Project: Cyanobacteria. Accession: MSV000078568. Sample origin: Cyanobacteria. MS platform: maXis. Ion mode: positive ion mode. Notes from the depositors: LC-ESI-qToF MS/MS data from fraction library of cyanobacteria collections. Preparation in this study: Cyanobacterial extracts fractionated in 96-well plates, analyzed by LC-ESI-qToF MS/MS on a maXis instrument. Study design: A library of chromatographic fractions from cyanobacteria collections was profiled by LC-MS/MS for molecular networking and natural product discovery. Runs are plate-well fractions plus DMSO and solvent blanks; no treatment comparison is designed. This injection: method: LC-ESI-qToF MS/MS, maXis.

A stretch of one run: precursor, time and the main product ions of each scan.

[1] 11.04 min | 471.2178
MZ,relative abundance
116.052,23
133.088,22
172.116,100
184.885,20
187.988,20
197.972,21
243.944,19
265.959,33
269.998,24
286.034,31
288.037,19
337.140,22
427.279,22
436.223,27
468.296,21
468.547,20
469.290,71
469.385,26

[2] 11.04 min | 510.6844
MZ,relative abundance
175.012,15
226.949,21
242.976,15
282.324,15
305.193,15
306.906,17
372.169,16
441.297,75
442.301,29
469.331,15
471.099,28
481.273,15
490.536,15
507.326,33
507.801,16
508.327,33
508.546,100
508.579,90

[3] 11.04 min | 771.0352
MZ,relative abundance
158.962,21
226.951,100
228.957,8
268.963,11
291.977,7
362.926,36
430.914,30
432.317,9
455.303,7
498.901,34
566.895,20
634.887,9
683.319,8
683.361,7
767.548,8
767.600,8
768.466,14
769.468,9

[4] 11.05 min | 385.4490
MZ,relative abundance
117.075,10
144.080,100
145.083,22
182.964,9
184.888,8
188.996,8
207.122,8
242.288,25
252.874,13
297.165,10
315.883,9
317.154,11
324.335,8
341.189,10
342.219,9
367.245,8
383.284,8
383.323,10

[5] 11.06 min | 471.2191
MZ,relative abundance
116.051,66
166.092,21
172.114,93
173.122,36
195.133,23
226.949,50
265.959,40
268.025,21
270.974,44
283.180,25
286.041,21
305.957,27
397.219,23
421.941,22
428.275,25
468.297,22
469.325,100
469.384,39

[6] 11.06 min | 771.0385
MZ,relative abundance
108.081,9
158.962,23
174.936,9
226.952,100
230.990,7
349.188,9
362.926,22
430.914,35
454.852,7
469.920,7
496.161,8
498.900,11
566.885,24
634.891,10
684.477,8
693.471,9
702.863,8
769.450,11

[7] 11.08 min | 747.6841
MZ,relative abundance
158.963,3
469.276,4
471.110,3
693.346,5
695.349,3
709.380,100
710.384,40
711.380,33
712.381,3

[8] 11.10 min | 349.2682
MZ,relative abundance
142.119,33
145.963,32
150.132,29
169.129,44
202.143,38
206.978,34
216.916,35
253.137,29
283.016,38
287.165,32
337.943,35
346.210,38
347.131,30
347.171,83
347.224,34
347.253,100
347.314,38

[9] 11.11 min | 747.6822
MZ,relative abundance
226.946,3
469.280,2
520.297,2
693.348,4
694.351,3
709.380,100
710.380,45
711.379,24
712.381,4

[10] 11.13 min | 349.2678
MZ,relative abundance
107.964,55
203.107,61
214.966,57
218.184,67
245.310,50
307.197,54
333.139,49
347.161,91
347.205,100
347.316,45

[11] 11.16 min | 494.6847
MZ,relative abundance
109.104,17
144.080,14
158.962,58
173.125,16
226.951,64
235.128,15
237.106,18
242.283,18
254.280,20
294.943,15
358.922,16
362.927,43
417.746,20
433.322,16
455.311,100
456.316,24
492.509,25
492.813,18

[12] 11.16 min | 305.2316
MZ,relative abundance
207.122,81
212.242,91
265.074,65
287.206,81
303.101,96
303.150,100
303.184,57
303.218,81

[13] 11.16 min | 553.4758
MZ,relative abundance
90.974,6
108.082,6
249.969,7
282.313,9
285.028,7
298.352,8
440.898,7
441.213,10
455.476,6
497.280,100
498.284,43
499.284,11
508.544,12
534.555,7
550.628,29
551.356,48
551.630,24
551.836,10

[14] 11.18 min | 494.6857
MZ,relative abundance
158.961,13
226.951,52
228.117,13
242.281,17
271.319,21
271.976,13
294.932,24
294.966,12
356.161,13
362.933,14
372.802,15
409.189,12
427.267,13
455.119,12
455.314,100
456.317,20
459.783,13
491.293,13

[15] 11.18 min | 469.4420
MZ,relative abundance
116.053,38
129.987,52
135.004,35
172.116,100
174.116,39
265.963,87
302.989,29
331.167,30
337.823,38
350.021,37
405.150,29
425.201,31
427.283,29
466.193,32
466.279,40
466.519,36
467.323,46
467.818,30

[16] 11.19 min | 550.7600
MZ,relative abundance
130.154,100
149.132,38
161.018,37
199.117,42
243.944,56
282.304,36
296.314,54
296.341,36
324.330,39
391.193,42
425.209,40
441.309,50
465.235,36
482.264,52
497.284,80
515.293,40
515.768,40
548.580,51

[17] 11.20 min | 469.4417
MZ,relative abundance
156.140,33
171.800,39
172.116,99
213.016,37
226.950,53
265.965,52
301.971,34
323.227,34
395.160,43
405.354,35
427.282,54
428.281,53
465.080,37
466.315,61
466.533,100
466.822,34
467.355,39
467.535,63

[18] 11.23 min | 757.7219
MZ,relative abundance
130.005,36
163.058,34
184.977,37
226.953,91
265.960,100
331.233,37
337.130,43
363.005,39
449.905,34
488.467,38
488.865,50
669.949,40
697.371,35
712.398,35
713.378,96
714.396,37
755.447,99
755.719,42

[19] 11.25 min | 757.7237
MZ,relative abundance
49.930,44
175.954,57
199.134,46
226.956,45
226.992,46
243.941,63
255.241,46
265.964,84
282.314,44
432.263,48
469.342,65
556.868,49
712.375,48
713.387,100
723.902,48
725.503,47
755.451,61
755.604,64

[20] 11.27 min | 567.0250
MZ,relative abundance
122.095,11
158.967,31
226.952,100
227.956,10
265.960,13
268.298,8
294.937,44
362.924,100
430.911,37
431.921,12
432.979,9
563.515,9
564.294,10
564.372,10
564.604,15
564.851,9
565.328,18
565.375,13

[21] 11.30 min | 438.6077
MZ,relative abundance
165.017,20
172.113,21
173.107,20
186.895,19
199.089,22
209.221,22
214.116,21
228.133,22
232.202,23
233.111,22
245.074,25
301.191,19
304.946,26
306.891,20
328.184,22
371.160,100
372.169,22
436.722,20

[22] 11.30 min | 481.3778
MZ,relative abundance
140.143,16
158.968,22
189.086,16
226.946,17
270.319,15
275.159,18
343.885,15
363.252,16
403.323,16
417.141,18
422.232,16
441.294,100
442.299,59
466.374,17
478.279,31
479.223,17
479.262,15
479.371,21

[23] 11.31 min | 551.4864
MZ,relative abundance
136.111,38
198.991,37
213.081,42
226.264,62
226.945,63
247.093,35
265.963,37
270.983,38
298.354,55
465.528,61
481.258,100
482.220,41
497.284,46
503.234,42
518.837,39
528.495,35
549.469,35
551.484,35

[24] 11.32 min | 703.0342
MZ,relative abundance
135.002,10
158.963,37
226.951,75
227.949,8
271.078,14
279.034,8
362.925,34
401.935,13
430.914,100
431.922,15
447.912,8
498.898,29
566.885,14
634.873,10
699.498,10
699.742,10
699.968,10
701.390,8

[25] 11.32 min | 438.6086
MZ,relative abundance
149.021,44
165.017,36
171.001,42
191.075,45
204.098,34
214.250,37
228.037,35
300.965,46
304.974,37
315.160,60
347.258,43
351.155,36
366.171,38
368.955,38
371.166,100
372.174,39
381.322,43
400.280,34

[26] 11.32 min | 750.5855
MZ,relative abundance
150.127,9
192.927,7
214.116,7
226.954,14
305.183,7
352.857,8
379.975,9
474.938,8
558.133,8
649.954,8
683.449,8
685.073,7
705.522,8
709.382,100
710.385,28
711.259,8
711.378,47
712.382,24

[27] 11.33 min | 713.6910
MZ,relative abundance
107.964,43
135.002,54
158.965,100
226.950,91
265.107,45
331.903,46
366.197,53
371.168,50
403.986,51
430.914,85
447.906,65
470.379,46
496.282,44
514.893,48
697.582,44
711.428,48
711.593,61
711.799,51

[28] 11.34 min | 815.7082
MZ,relative abundance
135.003,26
150.130,28
159.967,23
226.950,100
243.187,30
265.967,34
270.980,48
411.165,22
430.912,54
470.918,25
514.879,23
540.880,24
563.873,24
580.857,34
651.876,22
731.007,22
813.567,29
814.052,29

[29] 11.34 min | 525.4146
MZ,relative abundance
172.113,24
184.890,32
187.002,27
189.119,26
204.983,26
216.920,25
226.950,28
346.250,34
355.741,31
366.963,26
389.191,32
436.976,34
455.313,43
456.315,26
474.743,26
522.596,100
523.556,39
523.599,76

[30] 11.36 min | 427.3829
MZ,relative abundance
130.161,8
135.106,9
153.053,9
158.966,17
158.990,11
184.885,8
226.951,100
236.072,10
249.152,9
259.083,8
261.153,10
301.136,8
311.290,12
358.279,8
362.927,15
424.456,8
425.251,8
425.298,9
